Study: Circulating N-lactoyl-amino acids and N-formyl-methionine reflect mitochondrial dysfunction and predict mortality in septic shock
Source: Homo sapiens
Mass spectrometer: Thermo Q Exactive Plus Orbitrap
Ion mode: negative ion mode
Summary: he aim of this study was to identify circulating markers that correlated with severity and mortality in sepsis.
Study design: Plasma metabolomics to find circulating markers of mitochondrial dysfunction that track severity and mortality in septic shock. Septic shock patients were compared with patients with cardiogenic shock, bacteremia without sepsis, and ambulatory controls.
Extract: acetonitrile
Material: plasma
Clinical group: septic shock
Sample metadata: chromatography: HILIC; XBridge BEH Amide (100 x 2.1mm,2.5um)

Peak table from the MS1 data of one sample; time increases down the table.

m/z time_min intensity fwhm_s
211.001 4.75 2.7e5 6
182.114 4.75 2.0e5 7
376.062 4.75 1.6e5 6
181.948 4.75 1.5e5 6
182.058 4.75 1.5e5 7
624.339 4.75 1.3e5 5
343.089 4.75 1.1e5 5
207.018 4.75 9.6e4 6
198.023 4.75 9.4e4 9
452.100 4.75 8.8e4 6
575.103 4.75 8.5e4 5
199.072 4.75 7.9e4 6
401.156 4.75 6.8e4 7
106.044 4.75 6.6e4 5
189.077 4.75 6.2e4 6
107.050 4.75 6.0e4 5
182.014 4.75 5.7e4 7
782.088 4.75 5.2e4 6
253.044 4.75 4.4e4 6
327.065 4.77 3.1e5 7
127.051 4.77 3.0e5 7
356.099 4.77 2.7e5 7
468.171 4.77 2.4e5 6
383.123 4.77 2.1e5 6
163.040 4.77 1.5e5 6
270.966 4.77 1.1e5 6
202.049 4.77 1.1e5 7
162.023 4.77 8.4e4 7
198.088 4.77 8.3e4 5
93.035 4.77 5.7e4 6
172.038 4.77 5.7e4 5
166.013 4.77 5.4e4 7
408.132 4.77 5.3e4 8
275.071 4.77 4.6e4 5
385.088 4.79 5.9e5 6
262.070 4.79 5.4e5 6
324.073 4.79 5.0e5 8
365.071 4.79 4.7e5 8
351.104 4.79 3.8e5 6
111.031 4.79 3.5e5 9
592.074 4.79 3.4e5 7
112.015 4.79 3.0e5 11
168.041 4.79 3.0e5 6
140.023 4.79 2.0e5 8
239.991 4.79 2.0e5 8
397.116 4.79 1.9e5 7
339.056 4.79 1.7e5 7
122.000 4.79 1.7e5 9
403.027 4.79 1.6e5 8
958.885 4.79 1.3e5 7
322.065 4.79 9.4e4 6
241.988 4.79 9.3e4 6
307.084 4.79 7.9e4 14
469.056 4.79 7.3e4 7
238.025 4.79 7.2e4 6
331.071 4.79 7.2e4 8
181.064 4.79 6.9e4 7
332.080 4.79 6.9e4 6
166.029 4.79 6.8e4 5
267.010 4.79 5.7e4 7
280.083 4.79 5.6e4 11
608.048 4.79 5.5e4 5
133.014 4.79 4.9e4 8
181.020 4.79 4.2e4 11
135.971 4.79 3.9e4 18
217.083 4.81 5.4e5 7
264.035 4.81 4.1e5 9
541.265 4.81 2.1e5 7
339.092 4.81 1.9e5 8
736.131 4.81 1.6e5 5
191.020 4.81 1.3e5 13
353.072 4.81 1.0e5 5
171.066 4.81 1.0e5 9
166.003 4.81 1.0e5 8
277.074 4.81 8.9e4 11
359.120 4.81 7.9e4 5
529.144 4.81 7.1e4 5
158.939 4.81 5.2e4 15
283.040 4.81 5.0e4 6
116.929 4.83 8.0e5 11
531.109 4.83 7.4e5 6
509.127 4.83 6.5e5 5
333.057 4.83 2.7e5 7
278.981 4.83 1.7e5 11
200.986 4.83 1.4e5 9
250.083 4.83 1.4e5 7
236.060 4.83 1.3e5 6
324.093 4.83 1.3e5 9
194.906 4.83 9.4e4 12
125.900 4.83 9.0e4 13
187.036 4.83 8.3e4 5
343.995 4.83 6.9e4 14
130.931 4.83 5.0e4 18
365.090 4.83 4.9e4 9
201.026 4.83 4.5e4 13
145.014 4.83 3.7e4 9
514.137 4.85 7.1e5 6
197.082 4.85 5.9e5 5
506.151 4.85 5.7e5 6
296.135 4.85 5.2e5 6
